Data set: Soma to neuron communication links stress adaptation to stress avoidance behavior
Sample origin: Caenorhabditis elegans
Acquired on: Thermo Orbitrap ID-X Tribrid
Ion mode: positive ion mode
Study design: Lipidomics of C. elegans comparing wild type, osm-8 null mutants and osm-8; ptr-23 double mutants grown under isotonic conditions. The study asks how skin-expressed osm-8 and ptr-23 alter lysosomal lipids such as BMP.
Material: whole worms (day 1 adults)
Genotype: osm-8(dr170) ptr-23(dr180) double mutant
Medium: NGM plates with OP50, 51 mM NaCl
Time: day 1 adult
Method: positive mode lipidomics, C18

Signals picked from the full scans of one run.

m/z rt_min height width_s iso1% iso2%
998.9105 21.11 2.7e6 8 71 -
946.8792 21.14 3.1e7 8 67 24
940.8323 21.14 6.0e6 8 70 -
876.8009 21.16 1.2e8 6 59 -
850.7854 21.16 3.6e7 8 56 17
922.8730 21.16 1.7e6 23 - -
888.8007 21.19 1.4e8 12 63 -
736.7178 21.19 1.6e6 5 - -
972.8948 21.21 2.5e7 12 70 -
934.8763 21.21 8.2e6 14 56 20
902.8164 21.24 1.3e8 8 61 -
864.8011 21.24 2.9e7 9 60 17
986.9104 21.24 2.0e7 8 70 -
928.8318 21.24 1.8e7 8 71 -
916.8318 21.26 8.7e7 11 61 -
942.8481 21.26 1.0e7 11 70 -
954.8479 21.26 1.9e6 9 63 -
1012.9263 21.26 1.7e6 8 68 -
890.8167 21.29 1.3e8 6 61 20
960.8947 21.29 2.0e7 14 66 -
974.9100 21.31 2.1e7 8 70 24
853.8048 21.31 2.2e6 8 32 -
904.8321 21.34 6.9e7 9 62 21
988.9250 21.34 9.4e6 14 68 25
949.8984 21.34 4.2e6 14 37 10
878.8168 21.36 3.1e7 8 65 20
1000.9261 21.36 1.3e7 12 72 -
962.9074 21.36 6.3e6 12 64 21
930.8478 21.39 9.7e7 6 65 -
958.8796 21.39 1.3e7 6 66 -
1014.9418 21.39 9.9e6 6 76 25
956.8639 21.39 9.0e6 6 72 -
971.8803 21.39 1.9e6 12 - -
893.8357 21.42 1.3e7 8 31 -
977.9273 21.42 2.2e6 18 35 -
867.8197 21.42 2.1e6 9 27 6
918.8476 21.47 3.4e7 8 63 23
369.3515 21.47 1.9e7 6 30 -
1333.3215 21.47 1.0e7 6 93 48
1002.9384 21.47 4.9e6 14 72 24
675.6776 21.47 4.6e6 6 49 -
944.8638 21.49 1.5e7 20 70 -
906.8479 21.52 2.0e7 8 62 21
874.8219 21.52 9.8e6 6 62 -
888.8376 21.52 5.0e6 8 69 -
970.8795 21.52 1.8e6 20 - -
958.8795 21.54 1.0e7 8 72 -
902.8532 21.54 3.9e6 15 65 -
492.4047 21.54 2.9e6 63 - -
862.8218 21.54 2.5e6 8 66 -
932.8633 21.57 2.2e7 9 63 -
876.8370 21.57 1.4e7 6 59 21
478.3890 21.57 5.7e6 193 - -
905.8718 21.57 2.0e6 6 - -
921.8670 21.59 5.4e6 9 34 8
946.8795 21.62 1.9e7 9 67 26
972.8950 21.62 5.0e6 12 70 -
890.8529 21.62 4.5e6 9 61 22
479.3924 21.64 1.8e6 187 18 -
960.8948 21.67 9.2e6 15 66 -
934.8791 21.67 8.1e6 8 67 23
391.2843 21.67 5.9e6 305 27 -
916.8688 21.67 2.0e6 12 62 -
986.9111 21.69 1.9e6 17 77 -
904.8684 21.74 4.4e6 8 65 23
949.8980 21.74 2.0e6 18 - -
974.9110 21.77 7.1e6 8 70 -
963.9146 21.85 1.9e6 6 37 10
988.9266 21.90 2.5e6 23 71 -
1002.9423 21.95 2.9e6 8 69 -
436.3420 24.64 2.3e6 282 - -
268.9985 26.38 9.1e6 6 6 -
433.0046 26.38 1.9e6 6 10 -
